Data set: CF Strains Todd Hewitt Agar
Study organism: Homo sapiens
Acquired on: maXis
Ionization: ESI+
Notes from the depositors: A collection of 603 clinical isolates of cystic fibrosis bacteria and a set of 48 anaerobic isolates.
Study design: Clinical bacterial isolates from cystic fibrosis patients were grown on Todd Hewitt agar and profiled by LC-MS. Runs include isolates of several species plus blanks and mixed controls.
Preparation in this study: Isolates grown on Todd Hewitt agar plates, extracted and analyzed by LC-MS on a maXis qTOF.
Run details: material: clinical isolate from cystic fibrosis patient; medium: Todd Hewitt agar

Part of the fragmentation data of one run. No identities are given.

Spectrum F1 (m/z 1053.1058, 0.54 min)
924.0090 109
923.2565 33
923.0139 374
922.0070 999
921.0571 51
903.3813 49
708.0150 36
577.2466 31
548.1966 46
546.0923 46
365.0695 43
266.0518 48
260.1873 48
132.1030 43

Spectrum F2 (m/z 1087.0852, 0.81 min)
924.0079 57
923.0070 197
922.0066 999
729.1713 26
590.6159 39
351.1213 36
294.1358 73
167.0950 54
166.0862 131
149.0595 31

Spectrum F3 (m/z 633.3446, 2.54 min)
615.3380 87
599.3348 123
597.3286 218
513.3060 93
471.2975 198
457.1544 87
407.3356 84
379.1231 84
358.1697 93
354.1982 119
343.1935 93
323.1357 134
309.1822 109
308.1978 120
304.1514 95
289.1187 83
273.1474 103
257.0983 81
255.1310 119
246.1279 80
245.1309 265
244.1288 999
233.1466 84
220.0677 83
147.0794 125
136.0701 98
114.0718 99
86.0806 80

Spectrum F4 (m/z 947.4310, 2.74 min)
947.4311 999
945.4280 66
739.3527 56
733.4026 65
733.3265 60
732.3251 181
731.3235 372
713.3110 156
695.2983 67
630.2812 118
604.3082 78
603.2988 104
562.2660 56
552.2587 70
523.2513 54
508.2095 68
505.2918 61
414.2374 70
394.1717 55
392.2432 56
390.1887 75
388.1971 56
319.1636 53
275.1492 55
243.1035 98
227.1064 56
187.1017 100
128.0985 54

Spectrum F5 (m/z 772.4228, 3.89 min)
772.4227 277
770.4004 96
560.2723 199
528.3148 106
490.2343 234
489.2328 462
455.2121 87
392.1803 100
387.2483 107
381.2505 92
348.1889 95
344.1845 112
316.1655 138
315.1957 86
304.1341 90
288.1730 112
246.1246 142
245.1138 999
229.1511 113
227.1023 85
217.1333 183
215.1705 90
213.1582 96
201.1221 125
197.1248 96
185.1632 110
169.0968 133
102.0535 90

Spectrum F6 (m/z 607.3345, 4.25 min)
594.3295 95
576.6278 109
501.6925 82
459.2271 93
399.1987 88
365.2173 137
361.2271 94
360.1909 278
359.8813 83
344.1318 95
341.1439 92
337.2211 254
336.2051 111
332.1960 100
309.1610 110
263.1460 107
252.1355 93
246.1287 103
244.1330 145
235.2794 98
231.1151 250
230.1129 999
213.1587 306
213.0885 94
197.1258 149
185.1651 108
136.0757 112
116.0704 179

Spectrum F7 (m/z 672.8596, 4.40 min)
672.8690 103
609.3336 130
583.3179 98
561.3071 101
526.1794 101
497.3070 95
496.3171 232
474.2766 432
473.3378 123
473.2740 999
468.3176 130
397.2424 175
360.1925 188
355.0776 89
312.1879 113
298.1763 210
297.1982 131
296.1920 129
246.1074 117
245.1107 720
244.1341 155
230.1143 212
229.1559 114
214.8935 89
199.1411 112
199.1058 106
197.1279 171
171.1471 134

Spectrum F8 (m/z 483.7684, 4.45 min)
481.2794 152
463.2578 176
409.2064 222
407.6807 133
403.1936 141
395.2658 559
393.2536 208
381.2165 160
378.2256 135
374.2096 173
361.1907 146
360.1929 743
354.1978 137
310.1369 143
296.1935 434
295.1906 152
292.1279 158
269.2032 143
264.1390 544
263.1371 999
225.1931 133
215.1359 280
198.1615 133
197.1270 603
185.0840 192
169.1349 285
129.1017 133
120.0797 248

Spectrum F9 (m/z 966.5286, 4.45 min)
794.9542 21
782.1819 22
717.3442 40
676.9658 20
645.7422 24
609.3370 28
608.3429 85
607.3419 144
580.2033 24
572.2296 23
539.2924 20
509.2799 67
508.2726 112
480.2778 31
468.2678 20
460.2618 25
459.2605 71
409.2039 25
381.2166 27
363.2527 22
362.1950 30
361.2625 47
361.1923 234
360.1920 999
263.1376 44
257.0377 25
230.1162 24
195.1119 32

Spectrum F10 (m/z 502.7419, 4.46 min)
502.7419 999
480.7285 257
444.1904 133
430.1949 137
429.7072 338
429.2070 241
397.2086 129
396.7253 141
385.6967 131
384.2292 154
383.2270 204
362.1736 154
328.2660 139
328.1867 156
318.1522 214
275.1392 131
246.1286 193
244.1280 297
229.1550 255
228.9735 135
216.1338 218
213.1584 137
211.1407 149
173.0904 141
155.0848 228
147.0820 127
128.1098 139
120.0812 422

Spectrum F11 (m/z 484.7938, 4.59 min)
474.3917 263
473.3351 344
473.2748 753
397.2431 722
395.2637 257
377.2180 368
371.0266 236
360.1885 246
342.1765 317
325.2043 250
300.1877 348
299.1816 246
298.1742 999
297.6869 341
297.1849 304
296.1988 257
279.1744 368
272.1860 230
245.1346 267
214.1422 230
199.1097 270
197.1277 294
191.9619 233
169.1331 709
132.0981 580
116.0692 351
95.0798 246
94.8822 257

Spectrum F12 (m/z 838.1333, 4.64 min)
757.2986 141
686.2722 141
682.3898 220
674.3210 160
655.4224 143
653.3552 394
635.3470 183
589.7044 143
584.3320 160
583.3228 204
565.3085 148
555.3326 136
546.8022 174
542.2423 174
535.7396 162
476.9808 136
474.2964 143
473.2804 199
472.2582 145
455.2604 237
453.2437 164
442.2490 155
396.2508 143
380.2313 138
379.1700 197
246.1148 352
245.1124 999
144.8845 160

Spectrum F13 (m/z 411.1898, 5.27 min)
366.3129 113
356.2172 131
337.1531 106
297.0378 148
278.1348 115
259.1219 184
241.9054 129
227.0916 173
225.1096 108
209.0360 521
204.9830 138
199.0132 159
197.0574 144
195.9987 108
191.0226 999
190.1239 100
169.9870 127
168.0255 181
167.0206 221
161.1325 136
151.9752 142
149.0103 557
131.0014 886
120.0789 142
116.9862 156
112.9873 100
109.0683 123
98.9738 200

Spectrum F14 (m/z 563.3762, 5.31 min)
563.3743 999
525.0035 123
470.9863 114
427.0803 123
390.4627 150
383.2177 123
376.8661 112
362.9497 143
358.1596 143
353.0913 116
335.9352 145
331.1067 125
294.8457 172
286.1250 130
284.8083 112
284.1512 110
252.9808 118
249.9922 143
246.9978 152
232.9524 112
229.1451 132
191.0185 112
181.0817 118
145.0471 112
140.0653 156
139.0508 181
130.9992 125
120.0767 110

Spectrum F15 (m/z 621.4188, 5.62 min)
621.4178 999
578.4758 141
515.2694 135
506.3019 122
494.9334 118
463.2268 89
461.9783 131
457.1754 91
454.4126 161
444.9825 83
411.0269 159
397.8902 81
389.1280 107
385.0136 74
381.0608 91
371.2066 94
345.1019 139
316.8628 87
281.0031 115
269.0923 104
263.1384 120
233.0918 100
230.1119 126
169.0189 115
155.0663 85
151.0062 115
130.9991 85
115.0739 102

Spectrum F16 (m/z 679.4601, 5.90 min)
679.4579 999
677.4260 91
594.8074 74
546.9827 70
544.9621 81
520.0093 72
512.7455 65
494.9068 69
484.2274 72
459.0603 96
451.1976 79
449.1941 93
445.9558 76
391.0047 67
385.1540 89
382.4435 88
378.9991 96
377.1206 65
375.1851 74
358.9461 77
358.8972 70
348.0440 64
344.1276 103
338.9439 76
330.1558 67
303.1882 65
292.0430 79
126.0882 69

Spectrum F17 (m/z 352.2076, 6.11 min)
283.0766 133
270.8399 145
257.1047 139
249.9546 128
227.9520 156
223.0439 370
207.9221 141
202.9814 154
192.9632 139
190.9416 170
184.9871 137
180.8865 135
177.0067 133
175.0287 151
169.9767 141
168.0255 133
167.9147 183
166.9780 500
161.1426 141
149.0120 421
146.0328 164
133.0618 128
131.0026 999
112.9930 204
110.0734 139
102.0957 200
96.0749 139
84.0747 133

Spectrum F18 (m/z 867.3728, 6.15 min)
777.0599 25
742.3350 30
738.2243 23
723.3762 23
651.7787 24
543.3123 26
537.2131 28
526.0706 30
516.7922 27
491.2880 24
455.2593 23
455.1665 129
454.2778 26
454.1696 346
453.1670 999
452.8130 25
451.7223 27
438.1853 29
437.1964 44
429.0838 24
391.1902 28
373.9047 39
316.2373 23
279.0476 31
237.9705 23
221.1191 25
191.0462 36
184.1686 23

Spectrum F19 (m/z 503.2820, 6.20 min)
503.2795 999
458.2881 220
457.2754 456
413.2590 116
413.0272 118
409.1874 109
405.2481 125
399.2371 116
367.9890 143
339.8781 148
339.1711 143
335.1559 145
322.9500 143
318.9968 127
313.8694 143
266.9250 120
263.0430 134
259.0368 129
246.9590 114
238.0163 111
236.2377 127
226.9926 120
208.9582 188
177.0146 136
176.1403 120
131.0038 116
119.0833 139
65.9118 143

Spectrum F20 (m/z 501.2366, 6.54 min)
457.2903 85
443.0807 87
413.2062 85
411.1884 85
410.2535 103
410.1924 157
409.2435 87
409.1884 861
383.1592 85
358.1605 99
355.7670 103
355.1787 99
354.1977 120
354.1681 161
353.1633 871
336.1514 262
335.1521 999
317.1912 111
317.1436 607
313.1371 103
311.7701 140
298.1076 134
279.0937 116
262.3168 107
245.0631 103
240.7905 101
167.0245 105
164.9325 120

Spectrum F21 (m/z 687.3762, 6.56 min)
685.4235 101
617.3040 98
516.0142 104
505.1175 88
469.1760 85
455.0741 94
439.3354 84
413.1781 88
411.1936 186
410.1909 397
409.2404 118
409.1876 999
384.1873 105
353.9472 85
353.1635 310
346.4106 110
336.1537 108
335.1536 393
324.2051 88
318.1487 84
317.1394 283
298.0734 98
279.0440 96
228.1681 94
212.9136 105
206.1915 102
197.1415 84
164.9322 87

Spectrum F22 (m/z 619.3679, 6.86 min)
619.3627 999
574.3558 214
524.0344 90
518.1804 131
515.3380 104
515.3064 85
506.9560 108
502.9803 97
498.9574 97
478.9714 104
478.7365 94
472.1869 108
468.0190 127
445.2600 99
444.1742 113
439.9820 101
424.2712 87
424.1484 110
420.8632 104
399.2481 97
388.9757 99
388.9052 115
311.0059 115
290.9337 85
286.0110 87
278.9380 117
119.0856 136
100.0473 104

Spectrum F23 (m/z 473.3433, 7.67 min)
473.3459 999
471.2581 65
452.9140 91
449.2812 102
387.0019 69
367.9585 97
363.1543 51
338.0481 134
328.1616 108
317.8829 95
308.2073 71
305.9708 108
295.1872 95
285.9266 55
270.9773 65
267.9719 81
234.1920 110
233.9730 95
230.9723 106
212.0617 93
198.8646 89
194.9177 110
188.9498 79
173.1428 102
171.0097 93
168.9519 104
158.9597 77
147.1183 100

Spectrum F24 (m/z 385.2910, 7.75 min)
385.2898 999
383.7554 57
383.3349 69
341.1844 36
325.3268 67
324.3259 166
295.2182 69
282.1812 58
276.8867 34
258.9155 84
254.8944 42
254.3139 78
236.0119 46
235.1149 51
138.9947 78
97.1027 65

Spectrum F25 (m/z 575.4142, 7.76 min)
575.4142 999
558.3021 126
545.2787 89
514.2509 91
510.2107 104
491.2659 89
484.8452 108
464.1479 91
463.2361 79
461.2957 97
459.3593 97
457.2442 120
425.0291 81
423.9355 75
400.9898 89
388.8895 102
349.1246 102
348.8944 97
326.8812 153
297.2379 93
242.2800 135
240.9914 91
230.8879 85
228.9317 108
223.1605 122
202.9901 91
201.1251 122
95.0838 89

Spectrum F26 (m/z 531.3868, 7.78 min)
531.3864 999
496.7354 74
491.3624 101
478.9188 101
450.3834 74
417.2004 80
414.1971 65
365.2067 65
362.1511 113
330.1778 65
304.2104 97
296.1409 83
273.1086 85
256.2353 118
244.1275 67
243.1004 145
242.2794 65
231.2111 113
227.1034 76
223.1336 69
194.0223 103
186.1024 108
176.0506 95
175.0287 103
164.9323 108
162.0600 117
154.9699 69
135.0828 97

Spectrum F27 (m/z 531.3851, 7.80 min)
531.3879 999
491.4242 102
483.0214 100
468.3112 105
432.9506 98
403.2458 116
382.3467 107
359.2479 96
348.2892 98
326.9169 98
302.0301 111
283.2707 98
278.2908 135
239.9524 111
230.1182 131
212.9427 118
200.8600 142
189.1412 98
177.0676 111
174.0648 142
173.1298 131
162.0549 164
154.1346 122
137.1283 157
132.9862 142
127.0926 111
109.1016 144
105.0800 124

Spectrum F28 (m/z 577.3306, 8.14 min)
577.3317 385
575.4102 161
575.3339 117
574.3520 105
505.3632 101
408.2043 139
407.1998 704
402.9698 123
393.2605 103
382.0702 95
381.1754 258
380.1731 208
380.1027 165
379.1696 999
378.0707 103
306.1757 97
295.3167 107
275.1258 105
261.1386 129
249.1033 121
233.1132 170
222.8810 101
199.9536 105
176.0662 97
171.1213 141
161.0188 131
150.0257 97
117.0936 127

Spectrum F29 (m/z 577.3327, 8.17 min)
575.4208 248
563.3725 160
462.2270 150
461.9492 143
460.2503 148
408.2072 263
407.2026 616
389.2621 183
380.2586 160
380.1727 498
379.1699 999
316.1808 148
316.0005 158
313.2044 133
311.1357 135
289.2543 180
233.1439 163
233.1103 336
226.8940 145
203.1941 138
176.0218 135
149.0204 240
137.1005 130
125.0949 138
117.0960 143
105.1371 155
104.9927 185
96.9069 130

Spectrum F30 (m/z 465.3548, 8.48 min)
465.3549 999
463.0049 62
452.9565 60
449.2452 60
369.3617 77
368.3494 168
366.9945 68
354.2354 60
353.2329 114
344.3678 68
338.9883 86
328.3159 88
320.0559 76
316.1098 72
311.2919 253
311.1179 69
240.0849 60
215.0277 85
206.0261 64
189.0565 64
184.1712 78
178.1273 80
164.9272 70
156.1849 67
152.1003 67
132.9839 78
117.1454 62
102.0917 157

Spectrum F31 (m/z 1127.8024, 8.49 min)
1035.1248 38
797.1816 40
762.1310 39
729.2582 38
714.0919 42
686.4387 38
685.4278 37
645.1469 35
621.0538 37
549.5015 38
545.2459 41
537.5077 38
468.9783 39
468.4308 52
467.3574 122
466.3586 291
465.3553 999
465.1032 37
463.3642 38
443.3867 52
434.3374 37
425.9105 48
408.0343 37
406.9709 39
391.3983 50
385.0453 49
324.8463 35
242.0200 50

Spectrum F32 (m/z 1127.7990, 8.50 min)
1058.9758 27
990.7253 25
952.3846 29
743.0601 25
711.4114 39
691.0399 25
686.4253 26
685.4308 24
664.4507 27
630.7566 31
528.3019 29
469.4460 41
469.3613 25
468.4400 44
467.3582 111
466.3575 366
465.4803 30
465.3560 999
465.2959 30
465.2520 33
463.3640 30
463.1244 29
443.3740 25
434.2502 35
413.2226 39
406.0048 25
285.9065 34
237.2716 26

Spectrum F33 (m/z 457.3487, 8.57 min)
457.3495 999
455.3100 63
455.2735 58
440.4112 32
436.0126 46
371.2567 39
333.2916 36
332.7148 49
321.2375 29
313.1970 39
312.1811 46
296.2367 42
293.7102 41
279.9746 54
277.2256 79
266.2596 46
199.1395 59
191.1092 57
185.0895 52
184.8880 130
163.1119 61
152.0439 34
147.0797 37
141.0718 49
126.8574 60
121.1027 42
78.0600 60

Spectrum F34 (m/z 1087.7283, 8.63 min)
1076.6177 58
984.2216 50
947.4701 48
927.5363 52
734.4901 64
701.4092 40
664.0505 40
558.2166 47
520.2541 43
493.3337 61
468.1730 41
435.7591 55
430.9009 51
428.2516 46
427.2115 46
426.3493 63
426.2883 225
425.3747 97
425.2874 999
423.2638 55
423.1616 47
422.2624 64
419.1269 44
388.1169 53
370.8466 54
300.9735 48
171.1344 103
107.9687 54

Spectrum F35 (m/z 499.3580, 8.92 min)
499.3558 999
497.3953 128
496.5533 152
496.3362 176
442.2901 132
432.4538 106
401.3992 154
388.2697 120
387.2323 113
366.2556 120
359.1269 104
354.2574 137
336.2310 132
335.2199 176
293.1753 108
258.2213 91
251.9951 89
244.1272 161
237.8351 116
217.1050 108
210.0082 140
188.1152 113
175.1443 108
164.1467 152
129.0971 111
122.1022 140
95.0798 101
95.0507 135

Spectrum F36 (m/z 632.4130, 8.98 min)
632.4114 999
630.3868 145
629.5614 108
629.4057 124
576.3693 153
573.4055 195
572.3904 185
522.2830 155
520.2929 248
464.2655 106
460.2663 226
421.2623 108
390.1483 147
386.7866 110
313.2051 126
262.1365 130
251.0884 145
234.1476 110
232.1096 155
215.0975 130
211.0640 104
207.0515 126
200.0915 106
184.8947 112
152.1051 124
147.0097 142
129.0994 126
122.0737 108

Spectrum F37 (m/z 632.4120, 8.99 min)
632.4107 999
629.4121 172
576.3643 107
575.3851 117
575.3472 107
573.3873 110
572.4025 233
570.3708 174
569.5457 100
530.3138 88
520.2820 145
475.2710 88
463.2138 96
461.2794 120
460.2674 216
457.5069 98
396.1710 107
395.4235 95
348.1329 145
301.1528 95
290.1436 93
270.1073 85
245.1377 83
234.1400 86
183.1741 90
131.0287 86
117.0872 90
116.0848 122

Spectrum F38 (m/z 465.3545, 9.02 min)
465.3555 999
463.3851 59
463.3127 63
452.9095 57
443.3402 60
382.7313 72
375.1005 57
367.2455 72
354.2314 65
352.2437 89
351.1775 59
333.1934 85
312.0721 65
311.2920 67
278.1413 57
250.1430 57
249.1724 57
215.1879 107
213.0121 64
208.0998 61
197.9629 57
191.1009 59
172.8629 71
167.1016 100
166.0497 69
151.1138 76
127.1104 63
94.8938 80

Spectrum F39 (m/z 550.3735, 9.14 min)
550.3784 932
548.3797 566
547.3789 426
531.4309 329
507.2903 372
492.3534 402
491.3438 396
467.4373 317
457.2982 366
431.5114 353
415.2002 335
399.1994 311
388.2826 512
387.2397 311
379.2370 360
378.2206 554
365.8559 335
341.0880 347
337.2293 329
322.1611 999
304.1476 426
260.1477 353
258.1668 360
216.1071 341
182.9910 335
172.8549 353
163.1065 317
87.0459 335

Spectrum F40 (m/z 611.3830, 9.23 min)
611.3856 999
608.9156 126
535.4208 136
498.3308 104
418.7726 112
400.2169 108
371.2408 102
352.3217 104
326.1655 166
319.2769 138
316.2117 130
309.1837 116
308.1425 122
270.9769 120
267.0708 104
254.0756 152
251.9381 108
223.1421 130
203.1268 124
201.1218 110
200.9564 126
200.1222 142
190.9056 124
185.1217 102
159.0447 104
145.0852 100
128.1546 138
87.0460 108

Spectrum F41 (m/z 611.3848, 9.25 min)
611.3834 999
609.3527 114
608.9111 125
608.3887 201
596.4666 135
573.4425 114
547.4662 135
481.2635 130
479.0532 185
457.2859 121
428.7289 144
424.7332 116
313.1932 111
310.1350 140
308.1756 151
308.1337 125
284.8115 182
274.1360 159
273.1280 111
244.0899 123
204.1270 125
203.0889 116
200.1195 128
184.8865 133
141.9655 125
99.0891 142
90.9769 159
89.0625 170

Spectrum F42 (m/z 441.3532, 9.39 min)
441.3551 999
436.9838 126
417.4434 92
400.7978 73
399.2591 98
392.1609 75
354.1188 116
353.6775 110
352.6689 98
341.1909 86
335.2646 141
329.1960 96
328.2116 120
328.1576 102
317.1209 84
265.0896 104
256.2635 135
234.8736 82
190.0469 116
184.8910 84
167.0321 82
163.0533 126
150.0866 106
149.1383 102
131.9609 124
95.0855 133
83.0461 88
82.0401 104

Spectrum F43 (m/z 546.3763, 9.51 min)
546.3758 999
544.4221 117
544.3571 233
489.3553 104
489.3040 106
472.5021 95
437.2194 332
434.2538 420
433.2402 155
432.2366 157
377.1964 109
376.1853 95
288.1193 104
267.0779 104
265.1483 159
242.9487 102
210.0863 120
201.0803 102
184.0687 146
183.0667 263
167.0735 113
166.0576 217
153.0580 102
137.1354 115
137.0609 168
117.0895 97
85.0253 113
74.9530 99

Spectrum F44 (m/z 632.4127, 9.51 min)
632.4139 999
630.3914 376
572.3886 186
520.2919 163
516.3199 122
485.3530 139
465.3262 125
460.2614 120
364.2084 120
319.2171 125
319.1887 131
309.1505 152
308.1570 253
306.3432 125
306.1345 116
303.2301 141
294.1993 129
293.1664 253
268.1478 129
266.1396 412
262.1436 120
248.1163 120
247.2091 125
246.1132 127
244.1378 154
233.2439 116
203.1288 160
184.8885 340

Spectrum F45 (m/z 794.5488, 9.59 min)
736.5010 259
724.5891 144
666.4634 267
665.4669 155
664.4486 451
663.5640 163
663.4569 430
608.3894 166
607.3865 999
580.2463 155
567.2472 160
552.3270 190
551.3254 649
497.1526 144
496.2562 139
495.4067 136
415.2195 315
353.0052 168
351.2594 144
342.7771 147
337.1530 142
334.8137 144
132.1013 190
131.1129 174
130.1609 174
130.0589 254
108.0823 227
86.0990 142

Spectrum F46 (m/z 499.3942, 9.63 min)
499.3987 999
497.3293 113
496.4873 100
479.3235 102
443.3489 104
399.2438 109
369.2218 150
357.9942 104
356.3562 130
347.8070 119
346.7872 141
339.3272 102
333.0558 102
299.0765 119
286.8417 135
283.8698 122
283.1201 148
275.2086 126
242.8464 189
241.0961 106
228.0271 106
227.1334 115
209.1537 139
184.8880 113
127.0724 135
107.0453 109
101.0599 113
80.9455 139

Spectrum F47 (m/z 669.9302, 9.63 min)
669.9241 999
664.5174 179
660.9300 242
586.9075 198
562.4145 242
528.6265 210
490.6708 182
438.8398 195
415.2245 173
390.1773 185
341.1914 195
340.1677 207
320.2123 261
297.0893 189
287.1852 276
284.8166 201
273.1710 204
271.2589 198
259.1520 232
229.1421 176
203.1264 399
200.1246 493
171.1346 261
131.0675 220
117.0894 185
115.0740 261
87.0449 374
80.9509 192

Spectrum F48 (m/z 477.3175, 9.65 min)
477.3191 999
475.2892 120
474.2619 131
435.2074 143
401.2161 151
365.1915 241
364.2459 129
363.1768 110
322.2393 117
311.2946 511
307.1959 115
292.3013 124
277.2138 134
253.0629 108
239.9737 124
225.1841 198
194.9398 134
181.1191 139
178.0926 148
174.9917 141
171.0746 108
155.1444 136
153.0537 203
130.0815 194
125.0924 143
121.0261 167
95.0837 129
61.9591 120

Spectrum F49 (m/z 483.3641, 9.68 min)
483.3625 999
481.2355 65
480.3245 61
461.7773 54
447.3505 67
441.2997 52
439.2809 62
422.3276 59
364.2534 45
335.2138 68
331.3307 52
285.1537 59
284.0772 56
277.2137 71
273.9368 78
255.2400 64
253.1640 64
245.8447 88
226.1725 69
224.1024 68
203.1738 77
199.0887 77
184.8919 95
172.9517 77
144.9608 61
136.0015 74
110.9699 87
86.0953 51

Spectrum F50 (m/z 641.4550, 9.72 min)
641.4465 421
639.4319 176
586.3906 170
584.3932 267
581.4369 97
524.5162 94
478.3271 270
477.3158 999
365.1871 130
340.1691 149
337.2262 117
336.1975 108
322.1788 106
302.2073 130
298.1657 262
281.1573 218
280.1547 562
278.2011 112
278.1406 165
263.1432 105
262.1432 244
260.1243 130
253.1434 120
239.7321 112
234.1502 352
232.1317 271
216.1378 173
72.9528 100

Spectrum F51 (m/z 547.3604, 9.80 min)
545.5148 80
530.3539 67
501.4026 66
435.2905 77
417.2287 80
414.2678 258
413.2657 999
406.8142 99
363.2906 78
361.1907 67
341.2941 83
333.1391 64
310.2627 103
302.1530 86
301.1455 211
295.1871 91
292.1722 83
291.1673 80
263.1694 94
262.1431 75
260.2155 77
234.1493 102
158.1536 70
157.0840 502
149.0265 69
135.1151 66
130.1292 88
109.1015 69
